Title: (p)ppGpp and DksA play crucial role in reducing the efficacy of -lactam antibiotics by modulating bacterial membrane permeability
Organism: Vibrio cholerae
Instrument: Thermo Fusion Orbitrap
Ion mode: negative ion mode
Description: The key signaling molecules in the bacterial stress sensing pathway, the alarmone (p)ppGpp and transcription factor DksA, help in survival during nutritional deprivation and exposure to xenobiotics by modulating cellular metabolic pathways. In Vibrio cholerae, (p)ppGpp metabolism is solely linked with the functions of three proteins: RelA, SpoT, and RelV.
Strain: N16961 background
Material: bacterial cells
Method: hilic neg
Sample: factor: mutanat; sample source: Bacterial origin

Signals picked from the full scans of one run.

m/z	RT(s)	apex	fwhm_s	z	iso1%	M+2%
117.9285	90	2.6e4	14	-	-	-
390.6555	90	2.6e4	7	-	-	-
392.6528	90	2.4e4	9	-	-	-
404.6324	90	2.3e4	9	-	-	-
466.5853	90	2.2e4	9	-	-	-
301.1043	90	2.2e4	18	-	-	-
464.5881	90	2.1e4	7	-	-	-
98.9667	90	2.0e4	12	-	-	-
486.5541	90	1.9e4	9	-	-	-
540.5179	90	1.8e4	9	-	-	-
468.5827	90	1.7e4	7	-	-	-
193.8156	90	1.7e4	7	-	-	-
119.9468	90	1.7e4	9	-	-	-
244.7875	90	1.6e4	7	-	-	-
157.8625	90	1.6e4	9	-	-	-
154.8686	90	1.6e4	7	-	-	-
320.7174	90	1.6e4	7	-	-	-
706.3546	90	1.4e4	9	-	-	-
538.5208	90	1.3e4	7	-	-	-
71.0137	90	1.3e4	44	-	-	-
201.0405	90	1.2e4	14	-	-	-
156.8658	90	1.2e4	9	-	-	-
114.9339	90	1.1e4	12	-	-	-
287.0887	90	9.8e3	11	-	-	-
708.3512	90	8.1e3	9	-	-	-
673.9652	90	8.0e3	12	-	-	-
192.9586	90	7.8e3	14	-	-	-
140.0352	90	6.3e3	14	-	-	-
91.0300	90	6.2e3	23	-	-	-
721.4935	90	5.7e3	16	-	-	-
747.5180	90	5.4e3	11	-	-	-
482.5594	92	4.7e4	9	-	-	-
408.6269	92	4.6e4	9	-	-	-
137.8917	92	4.2e4	14	-	-	-
336.6915	92	4.2e4	11	-	-	-
231.0446	92	3.7e4	9	-	-	-
484.5568	92	3.4e4	9	-	-	-
556.4921	92	2.8e4	11	-	-	-
170.9968	92	2.7e4	11	-	-	-
242.7903	92	2.6e4	9	-	-	-
410.6241	92	2.5e4	11	-	-	-
87.0450	92	2.2e4	28	-	-	-
554.4948	92	2.1e4	9	-	-	-
558.4894	92	2.0e4	9	-	-	-
240.7933	92	2.0e4	11	-	-	-
161.8422	92	1.9e4	11	-	-	-
262.7591	92	1.8e4	11	-	-	-
157.0141	92	1.8e4	34	-	-	-
220.0286	92	1.8e4	9	-	-	-
185.0567	92	1.6e4	18	-	-	-
279.1483	92	1.6e4	9	-	-	-
267.0214	92	1.6e4	9	-	-	-
630.4249	92	1.4e4	7	-	-	-
336.1698	92	1.4e4	14	-	-	-
168.8575	92	1.4e4	11	-	-	-
192.0336	92	1.3e4	12	-	-	-
163.8393	92	1.2e4	9	-	-	-
478.5649	92	1.2e4	7	-	-	-
241.1195	92	1.2e4	14	-	-	-
704.3577	92	1.1e4	9	-	-	-
166.8605	92	1.1e4	14	-	-	-
338.6889	92	1.0e4	7	-	-	-
109.0406	92	9.7e3	30	-	-	-
186.0408	92	9.6e3	12	-	-	-
155.9110	92	8.5e3	7	-	-	-
208.0615	92	8.4e3	18	-	-	-
326.1879	92	7.5e3	16	-	-	-
213.1861	92	6.8e3	27	-	-	-
718.4753	92	6.0e3	18	-	-	-
644.4384	92	5.4e3	12	-	-	-
115.9205	93	5.3e4	14	-	-	-
222.9681	93	4.4e4	12	-	-	-
166.8349	93	4.1e4	11	-	-	-
208.9347	93	3.3e4	7	-	-	-
166.8365	93	2.9e4	11	-	-	-
128.8920	93	2.8e4	16	-	-	-
130.8890	93	2.7e4	18	-	-	-
164.8378	93	2.6e4	12	-	-	-
186.8285	93	2.5e4	11	-	-	-
158.8466	93	2.4e4	11	-	-	-
300.1930	93	2.3e4	21	-	-	-
100.9334	93	2.1e4	14	-	-	-
166.9837	93	2.1e4	21	-	-	-
96.9219	93	1.8e4	14	-	-	-
168.8319	93	1.7e4	9	-	-	-
210.9317	93	1.4e4	7	-	-	-
144.9233	93	1.3e4	12	-	-	-
159.8451	93	1.3e4	9	-	-	-
281.0370	93	1.3e4	7	-	-	-
221.9706	93	1.2e4	12	-	-	-
264.0550	93	1.2e4	9	-	-	-
237.8349	93	1.0e4	7	-	-	-
138.8899	93	1.0e4	12	-	-	-
235.8379	93	8.9e3	7	-	-	-
366.1803	93	8.3e3	14	-	-	-
130.9572	93	7.6e3	28	-	-	-
707.4431	93	7.3e3	11	-	-	-
134.8660	93	7.0e3	20	-	-	-
266.0075	93	6.4e3	16	-	-	-
108.0215	93	5.9e3	20	-	-	-
204.9575	93	5.1e3	7	-	-	-
112.8969	95	3.9e4	46	-	-	-
144.8696	95	3.7e4	18	-	-	-
146.8666	95	3.4e4	18	-	-	-
347.0580	95	2.4e4	21	-	-	-
136.8928	95	2.0e4	16	-	-	-
202.9604	95	1.8e4	12	-	-	-
148.8637	95	1.4e4	11	-	-	-
132.8861	95	1.1e4	14	-	-	-
295.0163	95	8.6e3	16	-	-	-
94.9807	95	8.3e3	7	-	-	-
88.0402	95	8.1e3	23	-	-	-
177.0920	95	7.2e3	23	-	-	-
248.1739	95	7.0e3	7	-	-	-
116.0796	95	5.8e3	16	-	-	-
110.8998	97	4.9e4	46	-	-	-
312.1723	97	8.6e3	25	-	-	-
177.0402	99	1.0e4	32	-	-	-
114.8940	99	9.8e3	25	-	-	-
336.2677	102	2.9e4	20	-	-	-
227.1038	102	1.0e4	23	-	-	-
846.9796	102	1.0e4	34	-	-	-
364.2990	102	9.6e3	18	-	-	-
338.2649	102	9.0e3	11	-	-	-
505.9673	102	7.8e3	14	-	-	-
949.2458	102	6.3e3	14	-	-	-
112.0168	104	2.7e4	21	-	-	-
202.0277	104	1.9e4	12	-	-	-
949.7453	104	1.4e4	32	-	-	-
841.7404	104	1.1e4	21	2	85	-
242.9854	104	1.0e4	34	-	-	-
111.0342	104	9.8e3	12	-	-	-
987.6567	104	9.5e3	16	-	-	-
146.9965	106	5.8e4	20	-	-	-
702.3093	106	1.4e4	37	-	-	-
846.3141	106	1.2e4	36	-	-	-
173.0042	106	6.1e3	20	-	-	-
287.0887	106	5.9e3	9	-	-	-
216.9055	108	1.6e4	39	-	-	-
163.9021	108	1.3e4	37	-	-	-
344.2130	108	1.1e4	11	-	-	-
450.1774	108	1.1e4	18	-	-	-
986.3241	108	9.5e3	14	-	-	-
504.6365	108	8.1e3	16	-	-	-
340.9460	108	7.1e3	14	-	-	-
148.9936	109	2.0e4	20	-	-	-
843.6515	109	1.9e4	34	-	-	-
227.0674	109	1.7e4	28	-	-	-
214.9085	109	1.3e4	39	-	-	-
786.0022	109	8.8e3	18	-	-	-
683.9763	109	6.3e3	14	-	-	-
874.0082	111	2.3e4	28	-	-	-
362.2468	111	1.6e4	9	-	-	-
93.0456	111	8.1e3	21	-	-	-
801.3390	113	1.9e4	16	-	-	-
161.9051	113	1.4e4	37	-	-	-
729.3374	113	1.4e4	18	-	-	-
623.9960	113	1.3e4	25	-	-	-
168.0665	113	1.1e4	21	-	-	-
948.7471	113	1.1e4	14	-	-	-
804.0027	113	1.0e4	18	-	-	-
976.6867	113	8.9e3	18	-	-	-
946.5096	115	2.4e4	23	2	85	-
678.9968	115	1.6e4	27	-	-	-
950.2436	115	1.4e4	18	2	59	-
675.0028	115	1.3e4	20	-	-	-
587.9953	115	1.2e4	14	-	-	-
300.9842	115	1.2e4	16	-	-	-
606.9947	115	1.1e4	21	-	-	-
496.3281	115	9.4e3	14	-	-	-
492.4869	115	8.7e3	14	-	-	-
979.3490	117	3.9e4	20	-	-	-
678.3312	117	2.3e4	21	-	-	-
490.4896	117	1.9e4	18	-	-	-
695.6659	117	1.5e4	27	-	-	-
803.3367	117	1.5e4	18	-	-	-
700.9786	117	1.5e4	28	-	-	-
768.6666	117	1.4e4	21	-	-	-
834.5111	117	1.3e4	12	-	-	-
447.3187	117	1.2e4	18	-	-	-
843.7374	117	1.1e4	27	-	-	-
607.6602	117	1.1e4	18	-	-	-
986.9912	117	1.1e4	30	-	-	-
877.7590	117	1.0e4	16	-	-	-
352.9889	117	9.4e3	18	-	-	-
946.7572	117	8.4e3	12	-	-	-
260.0439	117	7.4e3	12	-	-	-
303.9799	118	4.2e4	23	-	-	-
407.9893	118	3.6e4	23	-	-	-
978.6830	118	3.5e4	20	-	-	-
785.0032	118	3.3e4	23	-	-	-
784.3377	118	3.3e4	20	-	-	-
783.6717	118	3.0e4	20	-	-	-
411.9834	118	2.8e4	25	-	-	-
436.4880	118	2.7e4	18	-	-	-
331.4800	118	2.7e4	16	-	-	-
481.3230	118	2.6e4	23	-	-	-
766.0043	118	2.5e4	18	-	-	-
659.9977	118	2.4e4	28	-	-	-
481.9888	118	2.4e4	14	-	-	-
551.9943	118	2.3e4	18	-	-	-
437.4865	118	2.1e4	16	-	-	-
782.3404	118	2.0e4	23	-	-	-
496.9937	118	1.9e4	20	-	-	-
445.3218	118	1.9e4	21	-	-	-
299.9857	118	1.9e4	23	-	-	-
731.3341	118	1.8e4	12	-	-	-
466.9835	118	1.7e4	21	-	-	-
927.6773	118	1.6e4	21	-	-	-
146.9669	118	1.5e4	25	-	-	-
384.4832	118	1.5e4	27	-	-	-
925.6794	118	1.4e4	27	-	-	-
845.6499	118	1.3e4	43	-	-	-
332.4786	118	1.3e4	20	-	-	-
944.2632	118	1.3e4	23	2	102	-
280.2051	118	1.2e4	12	-	-	-
588.6606	118	1.2e4	18	-	-	-
381.4877	118	1.0e4	21	-	-	-
728.0062	118	8.2e3	9	-	-	-
985.6594	118	7.8e3	27	-	-	-
301.9828	120	5.9e4	20	-	-	-
330.4815	120	5.9e4	20	-	-	-
356.9830	120	5.8e4	20	-	-	-
409.9863	120	5.5e4	23	-	-	-
498.9908	120	5.2e4	23	-	-	-
838.5057	120	5.0e4	20	2	125	-
499.6565	120	4.9e4	16	-	-	-
498.3251	120	4.8e4	20	-	-	-
106.9226	120	4.7e4	21	-	-	-
460.9926	120	4.6e4	20	-	-	-
836.5083	120	4.5e4	21	-	-	-
248.9795	120	4.4e4	23	-	-	-
355.9845	120	4.4e4	16	-	-	-
108.9196	120	4.4e4	23	-	-	-
354.9860	120	4.3e4	23	-	-	-
127.9433	120	3.7e4	23	-	-	-
497.6594	120	3.6e4	20	-	-	-
500.3222	120	3.5e4	21	-	-	-
461.9910	120	3.2e4	20	3	45	-
302.9813	120	3.1e4	18	-	-	-
658.6659	120	2.8e4	21	-	-	-
382.4861	120	2.8e4	16	-	-	-
479.9917	120	2.8e4	20	-	-	-
408.9878	120	2.7e4	21	-	-	-
658.0008	120	2.6e4	21	-	-	-
517.3242	120	2.5e4	14	-	-	-
489.4912	120	2.5e4	20	-	-	-
250.9766	120	2.5e4	21	-	-	-
246.9825	120	2.5e4	20	-	-	-
435.4895	120	2.4e4	21	-	-	-
767.3355	120	2.4e4	21	-	-	-
516.6586	120	2.3e4	18	-	-	-
327.4859	120	2.3e4	23	-	-	-
871.3451	120	2.3e4	14	-	-	-
383.4847	120	2.3e4	21	-	-	-
551.3283	120	2.2e4	18	-	-	-
357.9817	120	2.2e4	12	-	-	-
199.9703	120	2.2e4	21	-	-	-
697.9958	120	2.1e4	20	-	-	-
872.0105	120	2.1e4	21	-	-	-
91.9666	120	2.1e4	25	-	-	-
642.3295	120	2.1e4	16	-	-	-
410.9847	120	2.1e4	20	-	-	-
444.6562	120	2.1e4	21	-	-	-
675.6680	120	2.0e4	18	-	-	-
786.3347	120	1.9e4	18	-	-	-
220.9380	120	1.9e4	25	-	-	-
305.9769	120	1.8e4	18	-	-	-
463.6553	120	1.8e4	20	-	-	-
276.4797	120	1.8e4	20	-	-	-
446.6534	120	1.8e4	21	-	-	-
358.9802	120	1.7e4	23	-	-	-
513.9957	120	1.7e4	21	1	52	-
445.9874	120	1.6e4	25	-	-	-
553.3254	120	1.6e4	23	-	-	-
110.9167	120	1.5e4	21	-	-	-
275.4811	120	1.5e4	21	-	-	-
819.6727	120	1.5e4	20	-	-	-
427.6541	120	1.5e4	25	-	-	-
438.4848	120	1.4e4	18	-	-	-
501.6536	120	1.4e4	20	-	-	-
491.4883	120	1.4e4	21	-	-	-
732.6658	120	1.4e4	21	-	-	-
875.3393	120	1.4e4	25	-	-	-
836.7581	120	1.3e4	20	-	-	-
304.9784	120	1.3e4	16	-	-	-
190.0371	120	1.3e4	21	-	-	-
642.9953	120	1.2e4	23	-	-	-
518.6553	120	1.2e4	14	-	-	-
353.9875	120	1.2e4	18	-	-	-
550.6630	120	1.2e4	23	-	-	-
749.0020	120	1.2e4	20	-	-	-
405.9924	120	1.1e4	20	-	-	-
929.0084	120	1.1e4	21	-	-	-
679.6628	120	1.1e4	23	-	-	-
434.4909	120	1.1e4	20	-	-	-
413.9804	120	1.1e4	11	-	-	-
483.3202	120	1.0e4	18	-	-	-
929.6742	120	1.0e4	11	-	-	-
656.6695	120	9.5e3	20	-	-	-
458.9956	120	9.2e3	14	-	-	-
385.4817	120	9.2e3	9	-	-	-
597.4954	120	9.0e3	18	-	-	-
700.3123	120	8.9e3	32	-	-	-
543.4932	120	8.7e3	20	-	-	-
942.6811	120	7.7e3	18	-	-	-
696.6645	122	4.5e4	20	-	-	-
980.6802	122	4.2e4	20	1	22	64
693.3360	122	4.2e4	21	1	24	-
96.9874	122	4.0e4	20	-	-	-
717.4717	122	3.6e4	21	-	-	-
981.3463	122	3.5e4	18	-	-	-
692.6703	122	3.3e4	21	-	-	-
982.0117	122	3.1e4	20	-	-	-
659.3319	122	2.9e4	25	-	-	-
835.5106	122	2.8e4	18	-	-	-
840.6698	122	2.8e4	21	-	-	-
676.3340	122	2.7e4	21	-	-	-
873.3418	122	2.6e4	12	-	-	-
552.6594	122	2.5e4	18	-	-	-
731.9997	122	2.5e4	11	-	-	-
766.6698	122	2.5e4	25	-	-	-
765.3384	122	2.4e4	20	-	-	-
641.6646	122	2.4e4	12	-	-	-
640.9984	122	2.4e4	20	-	-	-
834.0132	122	2.2e4	18	-	-	-
785.6694	122	2.1e4	16	-	-	-
768.0009	122	2.0e4	21	-	-	-
983.3429	122	1.9e4	16	-	-	-
692.0046	122	1.8e4	18	-	-	-
515.3271	122	1.8e4	21	-	-	-
838.2567	122	1.7e4	23	2	88	-
781.6753	122	1.6e4	14	-	-	-
702.9757	122	1.5e4	28	-	-	-
606.3291	122	1.5e4	18	-	-	-
464.3209	122	1.5e4	21	-	-	-
876.7608	122	1.5e4	12	-	-	-
701.6438	122	1.4e4	34	-	-	-
553.9909	122	1.4e4	23	-	-	-
640.3329	122	1.4e4	21	-	-	-
587.3295	122	1.3e4	20	-	-	-
819.0074	122	1.3e4	25	-	-	-
749.6671	122	1.3e4	16	-	-	-
443.9904	122	1.3e4	20	-	-	-
890.0104	122	1.2e4	18	2	129	-
747.6709	122	1.1e4	16	-	-	-
319.2411	122	1.0e4	27	-	-	-
728.6715	122	9.9e3	28	-	-	-
289.1942	122	9.6e3	16	-	-	-
837.5076	124	5.7e4	21	-	-	-
82.9717	124	5.7e4	16	-	-	-
839.5048	124	4.0e4	18	1	36	-
980.0142	124	3.8e4	21	-	-	-
515.9929	124	3.4e4	23	1	35	86
783.0061	124	2.9e4	25	-	-	-
834.6784	124	2.8e4	18	3	128	-
676.9995	124	2.8e4	21	-	-	-
872.6762	124	2.8e4	20	-	-	-
942.0159	124	2.5e4	16	2	82	-
677.6657	124	2.5e4	21	-	-	-
730.0029	124	2.4e4	23	-	-	-
978.0173	124	2.4e4	20	-	-	-
480.6573	124	2.2e4	21	-	-	-
500.9879	124	2.2e4	23	-	-	-
842.0012	124	2.1e4	21	-	-	-
843.2386	124	2.0e4	21	1	52	-
927.0114	124	2.0e4	28	-	-	-
802.6711	124	1.9e4	16	-	-	-
842.9866	124	1.8e4	16	-	-	-
482.6543	124	1.7e4	21	-	-	-
820.3381	124	1.7e4	11	-	-	-
943.7633	124	1.7e4	16	1	76	71
291.2099	124	1.6e4	18	-	-	-
926.3451	124	1.5e4	25	-	-	-
488.4928	124	1.5e4	23	-	-	-
838.3407	124	1.5e4	18	-	-	-
876.0047	124	1.5e4	23	-	-	-
661.3294	124	1.5e4	23	-	-	-
426.9885	124	1.4e4	23	-	-	-
787.0006	124	1.3e4	23	-	-	-
800.6736	124	1.3e4	20	-	-	-
479.3258	124	1.3e4	18	-	-	-
661.9944	124	1.3e4	27	-	-	-
930.2623	124	1.2e4	21	2	141	-
928.3421	124	1.2e4	27	-	-	-
428.9854	124	1.2e4	18	-	-	-
426.3229	124	1.1e4	14	-	-	-
835.6769	124	1.0e4	18	-	-	-
133.0141	124	9.0e3	21	-	-	-
769.3327	124	7.1e3	14	-	-	-
660.6633	125	2.3e4	18	-	-	-
841.3354	125	2.1e4	23	-	-	-
977.3519	125	2.0e4	20	-	-	-
874.6742	125	2.0e4	23	-	-	-
730.6685	125	1.9e4	20	-	-	-
844.3173	125	1.9e4	36	-	-	-
218.9409	125	1.9e4	27	-	-	-
764.6728	125	1.8e4	21	-	-	-
837.6744	125	1.8e4	14	-	-	-
698.6616	125	1.6e4	14	-	-	-
